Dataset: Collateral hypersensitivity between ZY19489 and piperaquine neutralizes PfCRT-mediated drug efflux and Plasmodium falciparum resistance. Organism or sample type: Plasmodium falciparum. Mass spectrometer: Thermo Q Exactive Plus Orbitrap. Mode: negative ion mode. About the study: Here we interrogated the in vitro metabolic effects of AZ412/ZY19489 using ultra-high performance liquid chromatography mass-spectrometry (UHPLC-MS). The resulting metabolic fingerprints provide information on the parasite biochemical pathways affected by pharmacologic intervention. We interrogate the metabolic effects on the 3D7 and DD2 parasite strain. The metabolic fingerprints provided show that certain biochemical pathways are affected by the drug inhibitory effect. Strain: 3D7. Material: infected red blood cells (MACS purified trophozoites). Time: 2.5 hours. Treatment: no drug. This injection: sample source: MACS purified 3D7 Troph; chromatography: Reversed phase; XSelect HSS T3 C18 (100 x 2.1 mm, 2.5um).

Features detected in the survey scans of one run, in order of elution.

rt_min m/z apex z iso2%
20.75 362.248 1.3e5 - -
20.75 388.228 6.9e4 - -
20.75 272.224 6.5e4 - -
20.75 445.322 5.9e4 - -
20.75 417.335 5.6e4 - -
20.75 372.233 5.6e4 - -
20.76 264.198 2.9e5 1 -
20.76 430.283 2.2e5 1 -
20.76 531.457 1.5e5 1 -
20.76 473.325 7.4e4 - -
20.76 509.434 5.8e4 - -
20.76 442.331 5.6e4 - -
20.76 500.372 5.4e4 - -
20.77 533.362 5.6e4 - -
20.78 373.272 3.7e5 1 -
20.78 325.287 2.5e5 1 -
20.78 547.360 2.2e5 1 17
20.78 313.251 8.6e4 - -
20.78 451.392 5.9e4 - -
20.78 377.267 5.8e4 - -
20.79 361.264 5.2e5 1 32
20.79 390.267 1.5e5 - -
20.79 414.288 1.4e5 - -
20.79 461.317 1.2e5 - -
20.79 449.188 8.3e4 - -
20.79 487.358 8.1e4 - -
20.79 317.213 5.5e4 - -
20.79 386.306 5.4e4 - -
20.80 546.364 1.2e5 - -
20.80 307.240 8.8e4 - -
20.80 420.296 8.7e4 - -
20.80 431.306 8.6e4 - -
20.80 414.316 7.8e4 - -
20.80 376.251 7.7e4 - -
20.80 410.366 6.8e4 - -
20.80 372.256 6.5e4 - -
20.80 434.293 5.9e4 - -
20.81 357.241 3.4e5 1 -
20.81 411.361 1.7e5 1 -
20.81 361.272 7.1e4 - -
20.81 401.282 6.7e4 - -
20.81 360.277 6.0e4 - -
20.82 379.262 1.9e5 - -
20.82 387.250 1.1e5 - -
20.82 388.252 5.5e4 - -
20.83 439.283 1.4e5 - -
20.83 305.196 6.4e4 - -
20.83 386.253 5.7e4 - -
20.83 473.361 5.4e4 - -
20.84 383.293 3.7e5 1 -
20.84 353.202 2.3e5 - -
20.84 309.220 1.7e5 - -
20.84 379.298 1.5e5 - -
20.84 480.455 1.2e5 - -
20.84 398.312 1.2e5 - -
20.84 470.362 1.1e5 - -
20.84 447.338 7.3e4 - -
20.84 350.283 6.2e4 - -
20.84 375.261 5.5e4 - -
20.85 258.208 4.2e5 1 -
20.85 466.367 2.2e5 1 -
20.85 451.356 2.1e5 1 -
20.85 293.188 1.4e5 - -
20.85 364.234 9.9e4 - -
20.85 464.351 6.2e4 - -
20.85 363.238 5.9e4 - -
20.85 518.254 5.5e4 - -
20.85 285.256 5.5e4 - -
20.85 372.291 5.4e4 - -
20.86 439.320 5.3e5 1 -
20.86 421.382 2.8e5 1 -
20.86 432.315 2.4e5 - -
20.86 447.309 1.3e5 - -
20.86 467.281 1.3e5 - -
20.86 251.250 9.8e4 - -
20.86 428.351 8.2e4 - -
20.86 505.310 6.9e4 - -
20.86 743.594 6.1e4 - -
20.86 269.261 6.0e4 - -
20.87 354.267 4.7e5 1 -
20.87 407.270 4.4e5 1 32
20.87 430.330 2.2e5 - -
20.87 459.302 1.3e5 - -
20.87 415.275 8.0e4 - -
20.87 521.361 6.9e4 - -
20.87 290.225 6.9e4 - -
20.87 475.356 6.3e4 - -
20.87 491.334 5.7e4 - -
20.88 483.346 5.1e5 1 -
20.88 413.377 4.4e5 1 -
20.88 485.281 2.5e5 1 32
20.88 440.259 1.4e5 - -
20.88 400.328 1.3e5 - -
20.88 283.229 1.1e5 - -
20.89 380.282 1.7e5 - -
20.89 479.351 8.1e4 - -
20.89 465.307 6.5e4 - -
20.89 375.279 6.5e4 - -
20.89 428.259 5.5e4 - -
20.89 356.238 5.5e4 - -
20.90 455.351 3.3e5 1 -
20.90 475.264 2.9e5 1 -
20.90 269.213 2.5e5 1 -
20.90 473.398 1.6e5 1 60
20.90 334.288 1.5e5 - -
20.90 382.298 1.5e5 - -
20.90 267.234 1.2e5 - -
20.90 433.358 1.0e5 - -
20.90 319.229 9.8e4 - -
20.90 419.273 8.4e4 - -
20.90 418.276 7.8e4 - -
20.90 452.304 7.4e4 - -
20.91 403.298 2.1e5 1 -
20.91 542.456 1.1e5 - -
20.91 390.340 1.1e5 - -
20.91 435.325 1.0e5 - -
20.91 498.393 7.4e4 - -
20.91 448.308 7.0e4 - -
20.91 474.349 5.4e4 - -
20.91 335.212 5.4e4 - -
20.92 596.576 5.5e5 1 7
20.92 554.529 1.5e5 1 -
20.92 397.228 1.2e5 - -
20.92 658.594 1.1e5 - -
20.92 444.346 1.1e5 - -
20.92 380.213 6.4e4 - -
20.93 389.253 3.4e5 1 36
20.93 346.242 3.2e5 1 -
20.93 481.330 3.0e5 1 -
20.93 457.286 1.1e5 - -
20.93 510.429 1.1e5 - -
20.93 360.220 1.0e5 - -
20.93 255.198 8.0e4 - -
20.93 366.228 7.7e4 - -
20.93 391.335 6.8e4 - -
20.93 568.508 6.4e4 - -
20.93 345.248 5.4e4 - -
20.94 407.330 3.9e5 1 -
20.94 469.330 2.5e5 - -
20.94 443.306 1.7e5 - -
20.94 312.256 7.6e4 - -
20.94 653.525 7.0e4 - -
20.94 373.309 6.5e4 - -
20.94 474.264 5.8e4 - -
20.95 404.271 3.0e5 - -
20.95 414.299 2.6e5 1 -
20.95 445.309 2.1e5 - -
20.95 469.403 1.3e5 1 -
20.95 456.346 1.1e5 - -
20.95 276.198 1.1e5 - -
20.95 406.267 9.3e4 - -
20.95 310.240 7.2e4 - -
20.95 306.245 5.7e4 - -
20.95 441.291 5.6e4 - -
20.96 464.304 2.6e5 - -
20.96 324.256 1.8e5 1 -
20.96 536.409 1.1e5 - -
20.96 610.592 8.1e4 - -
20.96 402.267 6.7e4 - -
20.96 413.276 6.2e4 - -
20.96 359.293 5.6e4 - -
20.97 272.167 8.1e4 - -
20.97 465.408 6.5e4 - -
20.97 438.336 6.3e4 - -
20.97 470.334 5.7e4 - -
20.98 454.356 2.2e5 1 -
20.98 313.240 1.7e5 - -
20.98 516.445 1.1e5 - -
20.98 441.255 6.2e4 - -
20.99 263.214 1.7e5 - -
20.99 458.318 1.3e5 - -
20.99 561.448 8.2e4 - -
20.99 467.281 7.0e4 - -
20.99 336.220 7.0e4 - -
21.00 517.441 4.6e5 1 -
21.00 342.266 2.6e5 1 -
21.00 376.324 2.4e5 1 -
21.00 275.167 1.6e5 - -
21.00 528.476 1.1e5 - -
21.00 551.411 8.9e4 - -
21.00 358.281 8.4e4 - -
21.00 314.271 8.4e4 - -
21.00 432.315 8.3e4 - -
21.00 652.541 8.0e4 - -
21.00 458.350 5.6e4 - -
21.00 250.146 3.7e5 1 -
21.00 336.256 3.4e5 1 -
21.00 482.362 2.6e5 1 -
21.00 271.229 1.6e5 - -
21.00 405.291 1.3e5 - -
21.00 377.283 1.2e5 - -
21.00 410.366 8.5e4 - -
21.00 510.393 7.4e4 - -
21.00 284.238 7.0e4 - -
21.00 537.428 6.2e4 - -
21.00 297.219 5.8e4 - -
21.00 452.351 5.4e4 - -
21.01 388.269 4.0e5 1 41
21.01 344.261 3.4e5 1 81
21.01 379.229 2.8e5 - -
